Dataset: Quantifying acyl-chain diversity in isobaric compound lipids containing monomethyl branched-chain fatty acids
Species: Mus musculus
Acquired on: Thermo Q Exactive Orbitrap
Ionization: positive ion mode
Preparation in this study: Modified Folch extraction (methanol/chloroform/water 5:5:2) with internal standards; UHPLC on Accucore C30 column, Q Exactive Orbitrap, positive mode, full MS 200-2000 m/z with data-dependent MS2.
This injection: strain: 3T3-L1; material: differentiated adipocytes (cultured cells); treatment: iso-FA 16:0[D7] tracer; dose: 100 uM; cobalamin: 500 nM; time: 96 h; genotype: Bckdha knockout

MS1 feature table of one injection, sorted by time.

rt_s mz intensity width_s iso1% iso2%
1208 725.581 4.4e6 9 45 10
1208 792.553 1.3e7 7 55 16
1208 836.615 1.1e7 7 52 16
1209 794.627 5.7e6 6 49 -
1209 832.581 4.4e6 8 49 -
1211 520.508 1.7e7 5 37 7
1211 538.519 8.9e6 6 40 8
1211 775.597 6.7e6 7 49 14
1211 734.677 5.2e6 7 42 10
1214 757.621 3.9e6 8 48 11
1215 748.583 3.9e6 7 48 -
1215 725.618 2.8e7 7 45 -
1215 750.543 6.6e6 6 47 -
1215 808.582 4.2e6 7 46 -
1217 768.588 1.7e7 7 49 -
1217 744.553 1.3e7 7 46 13
1218 794.604 7.8e6 7 47 -
1219 718.538 2.7e7 8 44 11
1221 768.554 6.7e7 7 48 13
1222 727.633 1.5e7 6 43 10
1222 753.649 7.7e6 6 48 13
1222 794.569 7.0e6 6 48 -
1222 733.587 5.5e6 6 41 10
1222 790.535 3.9e6 8 50 -
1224 796.620 4.7e6 6 50 13
1225 718.574 2.3e7 7 46 -
1226 812.616 1.5e7 9 51 15
1227 744.589 1.5e7 9 48 -
1227 774.600 1.0e7 8 - -
1227 770.605 4.9e6 10 49 -
1227 776.688 4.1e6 7 45 13
1232 752.558 1.4e7 8 46 -
1233 537.535 8.6e7 7 38 7
1233 638.655 4.8e7 6 46 10
1233 624.640 3.8e7 6 45 10
1233 746.605 2.9e7 7 44 13
1233 726.543 2.0e7 6 43 11
1233 610.624 9.7e6 7 43 8
1233 720.589 7.7e6 6 49 12
1233 582.593 7.6e6 7 42 7
